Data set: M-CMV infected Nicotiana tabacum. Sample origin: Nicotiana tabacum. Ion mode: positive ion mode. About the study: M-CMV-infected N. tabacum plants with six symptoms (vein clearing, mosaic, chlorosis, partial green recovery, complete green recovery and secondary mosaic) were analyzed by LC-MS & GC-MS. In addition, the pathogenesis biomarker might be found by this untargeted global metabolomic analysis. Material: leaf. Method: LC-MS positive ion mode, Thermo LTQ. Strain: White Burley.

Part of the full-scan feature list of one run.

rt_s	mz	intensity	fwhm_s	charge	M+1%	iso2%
325	703.4	1.6e4	5	-	-	-
325	683.8	1.6e4	5	-	-	-
325	464.3	1.4e4	6	-	-	-
325	741.4	1.3e4	3	-	-	-
325	948.9	1.3e4	5	-	-	-
326	479.8	6.4e4	2	-	-	-
326	628.2	2.1e4	5	-	-	-
326	609.5	1.2e4	4	-	-	-
326	540.5	2.3e4	3	-	-	-
326	945.8	1.8e4	3	1	82	-
326	476.5	1.5e4	4	-	-	-
326	394.4	1.4e4	6	-	-	-
326	260.2	1.4e4	9	-	-	-
326	300.3	5.2e4	2	-	-	-
326	907.0	3.7e4	3	-	-	-
326	345.4	3.0e4	3	-	-	-
326	705.8	2.2e4	4	-	-	-
326	882.7	2.1e4	3	-	-	-
326	318.4	1.9e4	2	-	-	-
326	935.7	1.7e4	9	-	-	-
326	914.1	1.5e4	3	-	-	-
326	413.6	1.5e4	3	-	-	-
326	620.5	1.4e4	2	-	-	-
326	488.3	1.3e4	4	-	-	-
327	532.3	5.7e4	2	1	28	-
327	390.4	1.6e4	5	-	-	-
327	353.4	2.2e4	3	-	-	-
327	766.2	2.1e4	5	-	-	-
327	348.2	2.1e4	3	-	-	-
327	214.2	1.9e4	2	-	-	-
328	295.8	3.8e4	2	-	-	-
328	518.5	3.8e4	3	-	-	-
328	923.7	2.5e4	3	-	-	-
328	765.7	2.3e4	5	-	-	-
328	642.6	1.4e4	10	-	-	-
328	332.2	3.9e4	2	-	-	-
328	702.6	3.8e4	9	1	35	20
328	344.2	1.7e4	1	-	-	-
328	941.6	1.5e4	6	-	-	-
328	311.4	1.3e4	7	-	-	-
329	321.4	6.3e4	3	-	-	-
329	299.2	5.2e4	2	-	-	-
329	322.3	4.6e4	2	-	-	-
329	315.4	3.2e4	2	-	-	-
329	349.4	2.0e4	2	-	-	-
329	892.3	1.2e4	4	-	-	-
329	605.2	1.2e4	3	-	-	-
329	578.3	3.3e4	3	1	27	-
329	630.8	2.6e4	2	-	-	-
329	554.8	2.2e4	4	-	-	-
329	601.7	1.9e4	5	-	-	-
329	621.5	1.6e4	3	-	-	-
329	405.7	1.5e4	4	-	-	-
329	313.4	1.3e4	4	-	-	-
329	758.6	1.2e4	3	-	-	-
329	580.4	2.0e4	4	-	-	-
329	407.5	1.7e4	6	-	-	-
329	607.1	1.6e4	2	-	-	-
329	640.5	1.5e4	3	-	-	-
329	975.3	1.4e4	8	-	-	-
329	719.1	1.2e4	5	-	-	-
329	397.6	1.2e4	4	-	-	-
330	314.3	1.9e4	3	-	-	-
330	362.9	1.6e4	3	-	-	-
330	420.3	1.5e4	2	-	-	-
330	645.6	1.5e4	3	-	-	-
330	610.3	1.8e4	4	-	-	-
330	779.9	1.6e4	2	-	-	-
330	958.5	1.4e4	3	-	-	-
331	318.2	7.0e4	5	-	-	-
331	799.8	4.1e4	4	1	50	-
331	542.5	4.1e4	2	-	-	-
331	319.3	2.6e4	4	-	-	-
331	426.3	2.1e4	3	-	-	-
331	810.5	1.5e4	3	-	-	-
331	377.4	1.4e4	3	-	-	-
331	431.2	1.4e4	3	-	-	-
331	883.5	1.4e4	4	-	-	-
331	641.6	1.3e4	5	-	-	-
331	924.7	1.3e4	5	-	-	-
331	283.3	1.3e4	11	-	-	-
331	482.2	1.3e4	2	-	-	-
331	651.8	1.2e4	6	-	-	-
331	384.3	4.1e4	2	-	-	-
331	933.9	3.8e4	2	1	57	-
331	905.8	3.6e4	7	-	-	-
331	794.3	2.8e4	4	1	61	-
331	801.6	2.8e4	3	-	-	-
331	659.6	2.5e4	1	1	54	-
331	478.5	2.5e4	2	-	-	-
331	462.4	1.6e4	2	-	-	-
331	362.3	1.3e4	3	-	-	-
331	929.7	1.3e4	3	1	92	-
331	568.3	1.2e4	3	-	-	-
331	439.6	6.1e4	3	-	-	-
331	861.5	4.6e4	3	1	51	-
331	438.6	3.8e4	3	-	-	-
331	863.0	3.5e4	3	-	-	-
331	722.8	3.3e4	3	-	-	-
331	901.5	3.1e4	3	-	-	-
